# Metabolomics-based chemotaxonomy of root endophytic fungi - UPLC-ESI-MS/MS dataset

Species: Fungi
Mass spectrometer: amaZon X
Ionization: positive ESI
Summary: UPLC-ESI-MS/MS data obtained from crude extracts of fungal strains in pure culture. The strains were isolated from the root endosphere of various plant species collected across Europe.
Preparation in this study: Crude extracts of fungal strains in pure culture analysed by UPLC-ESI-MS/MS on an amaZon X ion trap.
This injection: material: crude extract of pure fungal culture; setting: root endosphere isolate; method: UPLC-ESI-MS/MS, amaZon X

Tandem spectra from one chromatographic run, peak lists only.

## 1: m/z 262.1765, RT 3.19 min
"MZ","RelativeIntensity"
"122.1467","17"
"130.1288","18"
"142.0489","14"
"157.9460","100"
"158.9172","11"
"175.9356","46"
"176.8928","12"
"189.8991","39"
"193.9649","12"
"194.9080","12"
"203.8561","83"
"217.9294","72"
"222.0855","23"
"232.9538","27"
"233.9733","84"
"235.0011","52"
"235.9440","14"
"244.0359","11"

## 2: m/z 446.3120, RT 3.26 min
"MZ","RelativeIntensity"
"266.9036","27"
"342.9422","43"
"358.9799","45"
"370.9209","35"
"374.9033","35"
"387.1002","28"
"398.9586","31"
"403.8241","26"
"412.9786","48"
"415.9893","44"
"416.9898","48"
"417.9030","28"
"425.0199","30"
"428.1466","28"
"428.9931","34"
"429.1462","26"
"431.0135","100"
"431.9801","50"

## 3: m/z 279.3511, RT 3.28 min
"MZ","RelativeIntensity"
"134.1157","22"
"175.0538","58"
"176.9310","21"
"191.0218","23"
"219.0322","49"
"219.8385","28"
"223.0531","35"
"230.1472","59"
"234.9359","75"
"235.0734","22"
"243.0683","42"
"251.0531","59"
"252.9678","36"
"261.0717","100"
"261.8679","58"
"264.0120","26"
"264.9357","27"
"269.8594","35"

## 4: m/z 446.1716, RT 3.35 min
"MZ","RelativeIntensity"
"236.0269","34"
"264.0301","63"
"346.9774","35"
"388.0914","40"
"395.0848","32"
"398.9180","40"
"400.0266","100"
"405.0826","35"
"417.1553","32"
"418.1703","37"
"418.9564","33"
"424.4934","33"
"427.1839","82"
"428.1158","39"
"428.9663","92"
"430.1080","50"
"431.4907","33"
"444.3494","40"

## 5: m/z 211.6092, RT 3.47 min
"MZ","RelativeIntensity"
"106.1156","23"
"134.1152","25"
"138.1698","10"
"139.1153","5"
"150.0532","31"
"150.9906","23"
"154.1161","9"
"166.0691","57"
"167.9880","6"
"175.1449","10"
"182.1155","40"
"183.1355","100"
"184.1469","29"
"191.9023","9"
"192.0856","38"
"192.9906","14"
"194.2280","23"

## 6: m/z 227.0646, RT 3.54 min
"MZ","RelativeIntensity"
"110.1157","7"
"129.1716","6"
"137.0948","17"
"164.1044","7"
"164.9281","3"
"165.1168","17"
"166.0291","8"
"167.0528","100"
"168.0242","11"
"180.9393","4"
"181.1241","6"
"183.0139","44"
"205.9908","5"
"206.9841","17"
"207.8658","8"
"208.9329","20"
"209.0829","14"
"210.1438","20"

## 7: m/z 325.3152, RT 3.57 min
"MZ","RelativeIntensity"
"191.0558","24"
"192.0578","4"
"306.0386","2"
"307.0885","100"
"308.0709","15"

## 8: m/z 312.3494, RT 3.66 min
"MZ","RelativeIntensity"
"117.1045","4"
"145.0979","62"
"146.1075","11"
"175.1096","6"
"176.0848","3"
"177.0458","100"
"178.0322","11"
"188.0435","64"
"189.0310","6"
"295.1021","3"

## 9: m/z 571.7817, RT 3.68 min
"MZ","RelativeIntensity"
"362.8956","37"
"384.9574","43"
"418.0622","43"
"419.0199","57"
"420.1684","100"
"421.0756","31"
"496.1956","69"
"498.2127","93"
"499.1673","27"
"509.0963","38"
"514.8694","29"
"515.0793","62"
"524.8710","27"
"551.8741","41"
"553.0295","76"
"554.0504","30"
"554.3237","30"
"555.0459","59"

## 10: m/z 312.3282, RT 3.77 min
"MZ","RelativeIntensity"
"109.1150","9"
"117.1595","8"
"145.0919","75"
"146.0658","8"
"177.0285","100"
"177.9824","34"
"188.0108","64"
"206.1441","8"
"219.1558","7"
"235.1377","11"
"239.1719","9"
"253.0987","8"
"267.0877","9"
"268.0816","8"
"292.8897","10"
"294.1435","12"
"295.0912","19"
"295.9636","8"

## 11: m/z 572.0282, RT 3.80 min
"MZ","RelativeIntensity"
"347.9959","19"
"409.1618","22"
"455.3366","21"
"492.0891","28"
"495.9701","24"
"498.2092","100"
"499.3000","28"
"510.9613","22"
"512.0443","20"
"525.8978","25"
"529.9232","20"
"536.3618","29"
"549.8116","33"
"553.0176","65"
"553.7672","54"
"554.1245","67"
"554.8987","36"
"555.0895","42"

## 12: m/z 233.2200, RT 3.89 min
"MZ","RelativeIntensity"
"107.0985","29"
"125.0845","8"
"143.0219","13"
"148.9591","18"
"159.0846","12"
"173.0200","19"
"174.1155","16"
"175.1620","100"
"181.1437","14"
"186.0881","11"
"197.1513","10"
"199.2401","12"
"204.0174","12"
"207.8657","13"
"214.1291","88"
"216.0891","93"
"216.2712","21"
"224.1480","10"

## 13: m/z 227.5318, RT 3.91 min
"MZ","RelativeIntensity"
"135.1708","4"
"141.0529","7"
"149.0853","9"
"166.1467","2"
"167.0875","100"
"168.0555","8"
"169.0755","4"
"171.0522","4"
"180.9615","12"
"185.0526","4"
"186.9729","5"
"187.8968","4"
"191.1153","4"
"192.9906","4"
"204.8965","3"
"209.0566","10"
"209.9883","11"
"210.9437","9"

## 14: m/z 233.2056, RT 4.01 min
"MZ","RelativeIntensity"
"153.1469","54"
"158.9259","17"
"161.0154","53"
"161.2036","39"
"162.1506","21"
"163.0213","16"
"175.0050","100"
"186.0613","20"
"189.8970","50"
"191.0648","57"
"204.0211","26"
"205.1468","77"
"214.0865","86"
"215.0876","50"
"215.9878","77"
"219.1467","24"
"219.9913","25"
"225.0216","19"

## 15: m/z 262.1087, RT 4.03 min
"MZ","RelativeIntensity"
"157.9155","72"
"171.9582","7"
"175.8845","35"
"177.1251","9"
"189.9023","24"
"200.0316","14"
"203.9144","66"
"214.9777","7"
"217.9261","42"
"221.9600","13"
"222.9078","8"
"231.1090","8"
"231.8791","6"
"233.0596","10"
"233.9583","100"
"234.9804","26"
"242.8909","7"
"245.0261","8"

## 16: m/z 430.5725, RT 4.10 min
"MZ","RelativeIntensity"
"167.0889","14"
"181.1187","13"
"193.1282","15"
"206.1791","14"
"207.0954","37"
"210.1951","13"
"219.1501","19"
"234.1284","74"
"253.1292","14"
"267.1473","100"
"268.0922","18"
"356.0933","18"
"371.0696","15"
"384.3203","14"
"394.3063","22"
"398.3085","76"
"412.2415","35"
"413.2921","38"

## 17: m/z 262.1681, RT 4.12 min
"MZ","RelativeIntensity"
"157.9771","88"
"159.9760","12"
"171.9955","15"
"175.9795","61"
"176.9576","24"
"185.7805","12"
"187.9680","21"
"189.9543","49"
"193.8162","16"
"203.9130","98"
"217.9307","100"
"221.9113","21"
"223.8340","13"
"227.8040","12"
"231.9423","12"
"233.9772","100"
"234.9481","20"
"243.0476","13"

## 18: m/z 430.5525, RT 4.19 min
"MZ","RelativeIntensity"
"234.0670","48"
"261.9588","40"
"267.1155","80"
"310.0806","36"
"372.0949","49"
"373.9648","52"
"385.2208","43"
"386.0730","42"
"398.2197","49"
"398.9301","35"
"402.1030","55"
"403.1270","39"
"404.3592","35"
"411.1183","69"
"412.0506","100"
"412.9653","36"
"413.2271","57"
"415.2180","59"

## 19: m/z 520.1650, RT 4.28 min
"MZ","RelativeIntensity"
"358.0628","5"
"368.9489","7"
"377.0497","7"
"430.0072","4"
"447.0363","5"
"460.0198","8"
"473.1849","10"
"474.9843","5"
"475.9701","5"
"485.2351","6"
"491.9949","5"
"495.8450","7"
"496.9529","8"
"502.0938","20"
"503.1916","100"
"503.9608","8"
"504.2046","15"
"508.5574","5"

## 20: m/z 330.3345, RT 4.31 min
"MZ","RelativeIntensity"
"178.8967","8"
"182.1155","10"
"227.1120","8"
"243.0844","7"
"247.0094","11"
"265.0184","8"
"271.0400","18"
"286.0219","100"
"287.1852","14"
"287.9424","10"
"293.0096","10"
"294.0888","8"
"311.1676","15"
"311.9870","15"
"312.9788","22"
"313.1679","21"
"314.0139","10"
"328.7260","8"

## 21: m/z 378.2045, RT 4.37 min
"MZ","RelativeIntensity"
"172.0117","13"
"216.0250","18"
"217.0099","6"
"235.0206","8"
"269.0148","5"
"277.9874","6"
"289.0171","6"
"302.9910","6"
"321.0061","13"
"322.0673","6"
"331.0184","6"
"334.1129","100"
"335.0687","26"
"336.1042","6"
"347.0443","14"
"348.9171","6"
"350.0677","30"
"359.9804","6"

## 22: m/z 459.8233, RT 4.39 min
"MZ","RelativeIntensity"
"234.9592","4"
"262.0189","26"
"262.9910","14"
"290.9499","100"
"291.9922","17"
"293.0228","3"
"384.0836","7"
"402.9254","3"
"415.1602","8"
"416.1523","4"
"423.1932","2"
"433.1300","3"
"440.1295","3"
"441.1821","7"
"441.9972","3"
"442.2624","4"
"443.1631","23"
"444.1781","5"

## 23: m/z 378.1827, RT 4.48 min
"MZ","RelativeIntensity"
"212.1711","25"
"242.9944","28"
"244.0746","67"
"245.1242","56"
"251.1682","46"
"257.0081","100"
"275.0757","29"
"289.0183","28"
"291.0306","32"
"301.0747","28"
"317.1207","40"
"322.0236","88"
"333.0803","27"
"350.0516","98"
"359.1191","51"
"360.0621","99"
"361.1072","57"
"362.1190","26"

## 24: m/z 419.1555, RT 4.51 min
"MZ","RelativeIntensity"
"183.0206","2"
"249.0730","58"
"250.0721","6"
"307.1624","2"
"325.0276","3"
"355.1877","5"
"355.9822","2"
"357.1520","3"
"362.8777","2"
"369.0704","3"
"387.1154","18"
"388.0216","4"
"390.0160","2"
"400.2099","7"
"401.0917","100"
"402.1262","22"

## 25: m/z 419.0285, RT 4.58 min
"MZ","RelativeIntensity"
"217.1639","5"
"218.9958","7"
"219.2179","5"
"226.8645","5"
"249.0921","42"
"250.1107","5"
"288.9471","7"
"306.0149","7"
"369.0954","5"
"381.0208","6"
"387.1192","12"
"390.1032","5"
"399.1288","11"
"400.0757","8"
"401.0964","100"
"402.1262","23"
"403.0657","4"
"414.7056","7"

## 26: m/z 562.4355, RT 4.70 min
"MZ","RelativeIntensity"
"242.0782","2"
"290.0440","12"
"291.0777","4"
"308.0567","12"
"309.0509","4"
"508.1853","19"
"509.2377","8"
"525.2929","4"
"526.2012","100"
"527.1882","39"
"528.1641","10"
"543.0913","3"
"543.8680","3"
"544.1980","32"
"545.1698","14"

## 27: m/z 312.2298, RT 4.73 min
"MZ","RelativeIntensity"
"108.0216","7"
"117.1199","9"
"143.0544","13"
"144.0569","7"
"145.0554","100"
"175.0652","7"
"177.0338","67"
"188.0511","16"
"192.0911","14"
"195.0653","7"
"218.1147","22"
"265.1818","6"
"268.0642","12"
"269.9777","8"
"282.0341","7"
"289.1614","16"
"293.1371","20"
"295.1364","15"

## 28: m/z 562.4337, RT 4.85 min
"MZ","RelativeIntensity"
"296.9615","10"
"308.0748","6"
"315.0942","6"
"324.0029","8"
"484.0512","5"
"498.1948","6"
"508.1953","17"
"509.1424","6"
"515.1319","5"
"516.0476","5"
"525.1624","11"
"526.1943","50"
"527.2030","16"
"543.1311","26"
"543.3538","7"
"544.1462","100"
"545.1635","57"
"545.9957","9"

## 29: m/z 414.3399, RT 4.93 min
"MZ","RelativeIntensity"
"250.9396","100"
"251.9681","11"
"253.0029","2"
"371.0510","14"
"372.0359","2"
"383.9997","7"

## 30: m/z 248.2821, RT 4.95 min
"MZ","RelativeIntensity"
"118.0896","14"
"146.0571","100"
"147.0777","4"

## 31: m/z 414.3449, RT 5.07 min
"MZ","RelativeIntensity"
"250.9763","100"
"251.9374","13"
"327.1208","4"
"355.1377","5"
"356.0317","7"
"367.0177","7"
"369.1362","4"
"371.0269","11"
"372.0152","14"
"374.0831","4"
"384.0041","5"
"384.9977","5"
"386.0641","5"
"387.0895","6"
"395.1021","5"
"396.0797","16"
"397.2379","5"
"412.2926","5"

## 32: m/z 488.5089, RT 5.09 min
"MZ","RelativeIntensity"
"289.0835","7"
"295.9925","8"
"307.0419","12"
"321.0842","17"
"390.0685","30"
"391.0726","7"
"443.1976","11"
"451.1275","8"
"452.1487","10"
"458.0222","10"
"459.2185","19"
"460.0829","7"
"461.2117","8"
"468.9982","27"
"469.1485","8"
"470.0999","100"
"471.1332","58"
"472.0820","18"

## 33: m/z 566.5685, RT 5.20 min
"MZ","RelativeIntensity"
"273.9976","4"
"292.0255","9"
"293.0997","6"
"512.1547","22"
"513.0754","17"
"514.2120","5"
"529.2391","5"
"529.6579","13"
"530.1857","60"
"530.5221","4"
"531.1898","22"
"547.1844","7"
"548.1347","100"
"548.5255","22"
"548.8403","12"
"549.1093","28"
"549.6593","8"
"551.9277","5"

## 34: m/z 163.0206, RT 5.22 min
"MZ","RelativeIntensity"
"107.1240","16"
"119.1209","100"
"121.0821","30"
"135.1698","12"
"136.1467","9"

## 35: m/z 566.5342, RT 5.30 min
"MZ","RelativeIntensity"
"275.0585","6"
"292.0458","13"
"310.0426","5"
"511.2643","7"
"512.2039","27"
"512.9365","6"
"514.2726","5"
"529.2269","16"
"529.9020","24"
"530.2032","71"
"530.6527","7"
"531.1881","33"
"532.1599","5"
"547.2210","21"
"548.1541","100"
"548.5107","14"
"549.1343","38"
"549.8815","6"

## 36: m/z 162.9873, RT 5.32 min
"MZ","RelativeIntensity"
"105.1376","38"
"107.0446","24"
"117.0524","4"
"119.1008","100"
"120.1509","16"
"136.1781","5"
"143.9632","9"
"151.1469","7"

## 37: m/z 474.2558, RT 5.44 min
"MZ","RelativeIntensity"
"251.9982","11"
"267.0379","6"
"292.0839","9"
"294.0934","7"
"310.0683","52"
"311.0823","9"
"312.1544","8"
"322.0827","8"
"336.0393","17"
"354.0768","23"
"366.1394","10"
"367.0565","5"
"378.0713","100"
"379.1025","22"
"380.1370","5"
"384.1111","10"
"414.0736","9"
"457.1400","6"

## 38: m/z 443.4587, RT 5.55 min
"MZ","RelativeIntensity"
"129.1140","7"
"145.0895","6"
"147.1166","5"
"159.0787","7"
"201.1704","30"
"202.1853","6"
"203.1532","9"
"205.0970","9"
"219.1795","11"
"316.1413","6"
"371.1764","7"
"407.3408","4"
"412.1179","5"
"424.0439","12"
"424.2196","6"
"425.1823","100"
"426.1443","28"
"427.2265","7"

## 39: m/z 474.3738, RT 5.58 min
"MZ","RelativeIntensity"
"254.9993","16"
"285.0064","14"
"288.9951","15"
"293.0215","14"
"305.1598","15"
"310.0387","42"
"318.9622","19"
"378.0847","89"
"397.0968","17"
"412.1469","16"
"415.1687","100"
"416.1775","18"
"443.0641","15"
"445.1419","16"
"455.1229","62"
"456.0591","30"
"457.1140","47"
"458.0778","21"

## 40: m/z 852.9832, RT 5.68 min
"MZ","RelativeIntensity"
"398.3329","28"
"399.3687","12"
"706.3965","61"
"707.4117","100"
"708.3943","33"

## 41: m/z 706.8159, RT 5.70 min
"MZ","RelativeIntensity"
"380.2859","5"
"398.3202","39"
"399.3744","28"
"400.2881","6"
"560.3714","100"
"561.3355","89"
"562.3353","27"

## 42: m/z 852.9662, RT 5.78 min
"MZ","RelativeIntensity"
"398.3202","33"
"399.3600","11"
"706.4194","89"
"707.4221","100"
"708.4172","45"

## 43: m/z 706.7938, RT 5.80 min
"MZ","RelativeIntensity"
"380.2931","4"
"381.3066","5"
"398.3215","32"
"399.2921","17"
"400.1995","3"
"560.3242","100"
"561.3108","60"
"562.2863","12"
"563.3949","5"
"706.8022","4"

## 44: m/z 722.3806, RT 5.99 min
"MZ","RelativeIntensity"
"396.3790","2"
"704.3551","100"
"705.3427","39"
"706.3735","11"
"720.3565","6"

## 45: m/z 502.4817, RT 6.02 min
"MZ","RelativeIntensity"
"372.1343","25"
"378.0588","25"
"379.1762","19"
"388.9589","23"
"390.9846","21"
"402.1736","32"
"433.8344","19"
"441.1816","37"
"456.0365","35"
"468.2023","26"
"473.0733","22"
"475.2001","21"
"483.2154","52"
"484.1707","84"
"484.9810","72"
"485.2920","42"
"486.0758","100"
"487.0412","37"

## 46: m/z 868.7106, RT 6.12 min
"MZ","RelativeIntensity"
"380.2886","4"
"414.4122","5"
"703.1892","4"
"706.4712","5"
"722.3704","19"
"723.3738","11"
"724.3916","7"
"822.3967","5"
"836.4039","58"
"837.3917","48"
"838.4193","11"
"848.1266","4"
"850.4576","100"
"851.3868","47"
"851.5493","8"
"852.4627","20"
"864.5054","4"
"866.5260","75"

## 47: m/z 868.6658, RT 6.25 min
"MZ","RelativeIntensity"
"398.2923","12"
"614.0554","14"
"615.9974","25"
"616.1711","10"
"706.4369","23"
"707.3529","14"
"722.2974","22"
"723.3751","29"
"835.9033","11"
"836.4429","59"
"837.4274","30"
"838.3206","10"
"848.2332","18"
"850.4644","56"
"851.4537","37"
"852.5057","17"
"859.4288","27"
"866.4659","100"

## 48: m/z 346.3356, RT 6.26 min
"MZ","RelativeIntensity"
"198.1960","13"
"216.1985","29"
"217.2229","3"
"292.3139","13"
"293.3141","3"
"298.2663","2"
"308.3163","7"
"309.2962","3"
"310.3120","88"
"311.3120","21"
"326.2900","10"
"327.2928","3"
"328.3228","100"
"329.3008","20"

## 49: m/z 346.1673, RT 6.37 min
"MZ","RelativeIntensity"
"308.2887","8"
"309.3215","2"
"310.2912","17"
"326.3069","24"
"327.2719","6"
"328.2942","100"
"329.2980","25"

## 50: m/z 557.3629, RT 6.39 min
"MZ","RelativeIntensity"
"334.1499","3"
"412.9683","3"
"498.0290","4"
"498.9918","4"
"504.8040","3"
"512.9520","3"
"524.9404","100"
"525.9669","66"
"526.9577","30"
"527.9395","4"
"528.9829","12"
"529.9526","6"
"538.1152","4"
"538.9830","35"
"539.9872","17"
"541.9314","91"
"542.9828","36"
"543.9893","6"

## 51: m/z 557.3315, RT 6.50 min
"MZ","RelativeIntensity"
"227.0323","15"
"290.0791","30"
"296.1440","17"
"305.0438","55"
"308.0657","91"
"310.1295","19"
"326.0583","60"
"394.1108","61"
"462.1622","37"
"490.1367","37"
"524.9775","96"
"525.9552","76"
"527.0145","23"
"538.2339","16"
"539.0045","45"
"539.9815","23"
"541.9584","100"
"542.9056","27"

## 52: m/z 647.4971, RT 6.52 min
"MZ","RelativeIntensity"
"500.2792","5"
"557.2849","21"
"558.2758","8"
"575.2881","6"
"585.2971","15"
"586.3468","5"
"601.3376","12"
"602.2988","7"
"603.2828","100"
"604.2595","30"
"605.3142","5"
"611.2854","9"
"619.2950","17"
"620.2891","6"
"628.2023","4"
"629.2583","75"
"630.2607","23"
"631.2493","4"

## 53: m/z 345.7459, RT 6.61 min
"MZ","RelativeIntensity"
"240.2758","3"
"254.2195","16"
"255.2620","4"
"272.2503","65"
"273.2238","9"
"275.2996","3"
"282.1996","3"
"284.2770","7"
"292.2818","24"
"293.2409","6"
"308.3142","29"
"309.2612","8"
"310.2547","100"
"311.2582","25"
"326.2769","77"
"327.3179","16"
"328.3011","97"
"329.3185","19"

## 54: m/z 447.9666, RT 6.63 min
"MZ","RelativeIntensity"
"308.2670","3"
"374.3214","3"
"376.3315","10"
"377.3020","3"
"392.2643","6"
"393.3470","2"
"394.3226","48"
"395.3305","13"
"410.3463","9"
"411.4162","3"
"412.3351","100"
"413.2897","24"
"428.2705","12"
"429.2655","6"
"430.3184","22"
"431.3038","5"

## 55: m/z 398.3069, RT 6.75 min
"MZ","RelativeIntensity"
"141.9904","9"
"145.1062","18"
"147.0841","11"
"157.1453","15"
"201.0774","26"
"214.0362","100"
"214.9652","9"
"219.0769","21"
"253.1727","17"
"331.0547","12"
"345.2079","9"
"352.3442","12"
"380.0273","10"
"380.2674","20"
"381.2343","13"
"382.2786","18"
"383.3192","28"
"396.3230","17"

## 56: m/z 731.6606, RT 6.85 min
"MZ","RelativeIntensity"
"509.2693","6"
"569.3010","2"
"625.2756","3"
"647.3065","3"
"671.3060","100"
"672.2585","35"
"673.2670","10"

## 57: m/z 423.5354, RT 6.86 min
"MZ","RelativeIntensity"
"203.0361","100"
"203.9770","9"
"205.0412","27"
"261.2057","15"
"271.1016","14"
"304.0596","9"
"351.1997","8"
"352.1891","15"
"355.1112","13"
"362.2257","20"
"380.1202","14"
"388.1749","12"
"395.3433","9"
"404.0294","10"
"404.1972","9"
"405.1892","20"
"406.2260","43"
"407.0896","17"

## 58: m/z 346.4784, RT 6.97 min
"MZ","RelativeIntensity"
"216.2028","5"
"256.2902","5"
"292.3168","7"
"293.2660","3"
"310.3124","74"
"311.3601","17"
"327.2943","5"
"328.3008","100"
"329.3008","19"

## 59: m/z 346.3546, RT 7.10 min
"MZ","RelativeIntensity"
"198.1953","7"
"216.1716","46"
"217.1804","7"
"292.3573","3"
"308.2847","2"
"309.2878","5"
"310.2996","48"
"311.3501","6"
"326.3029","12"
"327.3000","11"
"328.3225","100"
"329.3279","22"

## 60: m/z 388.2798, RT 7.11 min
"MZ","RelativeIntensity"
"219.0886","2"
"223.0738","6"
"254.2407","3"
"269.0234","6"
"308.2430","2"
"310.2811","3"
"326.3329","5"
"327.3372","3"
"328.3316","6"
"350.2767","2"
"352.3005","16"
"353.2822","3"
"368.2741","24"
"369.2693","9"
"370.2756","100"
"370.8105","2"
"371.2675","13"
